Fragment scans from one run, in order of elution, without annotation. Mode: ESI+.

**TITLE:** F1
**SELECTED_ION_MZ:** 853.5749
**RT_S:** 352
peak,Peak m/z,intensity
1,853.572,100
2,832.630,14
3,809.023,17
4,754.922,17
5,657.724,20
6,604.520,24
7,592.803,16
8,568.138,22
9,567.929,15
10,515.261,25
11,503.135,21
12,402.363,17
13,389.245,14
14,369.155,30
15,357.188,14
16,356.876,17
17,353.160,14
18,107.963,16

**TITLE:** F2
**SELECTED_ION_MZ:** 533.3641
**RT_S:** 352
peak,Peak m/z,intensity
1,533.368,100
2,507.784,35
3,445.090,33
4,443.169,34
5,426.789,39
6,411.776,25
7,323.030,31
8,318.048,24
9,293.175,42
10,278.924,37
11,256.883,44
12,253.076,42
13,242.874,29
14,209.103,45
15,203.912,42
16,160.998,52
17,129.986,30
18,107.959,44

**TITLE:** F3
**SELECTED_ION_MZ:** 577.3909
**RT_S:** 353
peak,Peak m/z,intensity
1,577.393,100
2,575.394,39
3,494.785,34
4,483.249,31
5,483.122,41
6,456.728,32
7,442.083,43
8,437.168,31
9,395.220,40
10,394.892,45
11,390.034,40
12,376.823,28
13,366.825,41
14,290.238,47
15,278.176,49
16,254.223,49
17,162.017,34
18,133.980,38

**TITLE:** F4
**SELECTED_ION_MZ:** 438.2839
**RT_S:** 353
peak,Peak m/z,intensity
1,438.290,80
2,376.286,43
3,358.347,73
4,332.208,70
5,329.201,62
6,311.202,70
7,311.125,66
8,299.090,57
9,273.057,48
10,261.796,45
11,224.071,100
12,151.108,89
13,118.978,96
14,118.917,48
15,107.965,59

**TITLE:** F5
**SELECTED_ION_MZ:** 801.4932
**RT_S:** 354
peak,Peak m/z,intensity
1,801.491,100
2,757.016,11
3,609.172,12
4,584.771,11
5,515.794,16
6,464.305,13
7,461.291,12
8,445.883,13
9,438.213,11
10,371.794,11
11,361.160,14
12,331.172,14
13,303.183,12
14,247.142,14
15,175.071,14
16,140.070,14
17,135.003,11
18,107.969,14

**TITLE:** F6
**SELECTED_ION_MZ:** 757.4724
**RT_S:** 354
peak,Peak m/z,intensity
1,757.467,100
2,614.780,15
3,590.107,15
4,478.779,13
5,475.262,14
6,412.773,12
7,403.229,14
8,389.885,16
9,341.185,13
10,331.168,13
11,318.168,16
12,315.200,19
13,297.921,13
14,287.150,12
15,243.104,15
16,234.190,18
17,161.129,22
18,135.007,20

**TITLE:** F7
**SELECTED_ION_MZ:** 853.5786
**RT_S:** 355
peak,Peak m/z,intensity
1,853.578,100
2,808.026,11
3,701.758,12
4,689.777,14
5,650.505,15
6,616.746,14
7,579.038,12
8,563.100,16
9,551.051,12
10,545.826,16
11,508.304,15
12,437.292,13
13,376.881,14
14,301.183,19
15,282.953,17
16,156.950,15
17,135.121,16
18,135.019,15

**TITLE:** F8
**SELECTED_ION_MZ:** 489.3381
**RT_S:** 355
peak,Peak m/z,intensity
1,489.339,100
2,451.198,46
3,446.152,41
4,446.022,36
5,419.167,66
6,401.192,46
7,384.141,41
8,383.201,55
9,363.130,44
10,323.215,44
11,321.864,46
12,317.374,35
13,284.918,48
14,282.876,51
15,264.101,42
16,210.027,35
17,141.989,38
18,133.978,46

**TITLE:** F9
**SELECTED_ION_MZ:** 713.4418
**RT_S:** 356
peak,Peak m/z,intensity
1,713.443,100
2,678.689,8
3,450.210,6
4,376.221,7
5,376.182,6
6,375.198,11
7,304.901,6
8,304.147,7
9,262.083,7
10,243.119,17
11,227.150,8
12,218.073,6
13,215.106,7
14,186.087,8
15,171.068,8
16,155.063,7
17,141.048,6
18,100.002,7

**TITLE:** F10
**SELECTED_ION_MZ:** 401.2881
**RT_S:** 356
peak,Peak m/z,intensity
1,401.292,100
2,367.375,18
3,358.167,19
4,296.284,11
5,285.272,21
6,284.265,24
7,283.262,62
8,248.267,10
9,245.069,23
10,240.112,21
11,215.085,17
12,195.118,15
13,184.091,34
14,172.121,18
15,135.043,26
16,133.060,23
17,132.070,22
18,121.032,31

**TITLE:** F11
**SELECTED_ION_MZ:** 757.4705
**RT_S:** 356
peak,Peak m/z,intensity
1,757.469,100
2,692.043,14
3,685.649,14
4,571.934,12
5,553.128,11
6,493.467,10
7,487.868,11
8,465.164,10
9,418.890,13
10,407.184,32
11,401.848,12
12,396.813,13
13,347.149,12
14,297.049,13
15,268.969,15
16,233.196,12
17,110.039,12
18,107.965,11

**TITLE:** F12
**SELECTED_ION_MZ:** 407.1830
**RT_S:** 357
peak,Peak m/z,intensity
1,407.181,100
2,405.251,37
3,367.157,28
4,352.790,24
5,348.697,32
6,305.068,34
7,278.126,27
8,273.110,37
9,269.204,35
10,252.102,30
11,242.822,45
12,211.163,36
13,184.053,34
14,169.844,31
15,164.081,22
16,137.036,33
17,123.082,26
18,111.010,30

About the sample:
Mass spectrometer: maXis
This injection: method: Bruker maXis qTOF, positive ESI, C18 reversed phase LC-MS/MS; material: natural product library compound MLS000877015; run type: standard
Title: NIH Natural Products Library
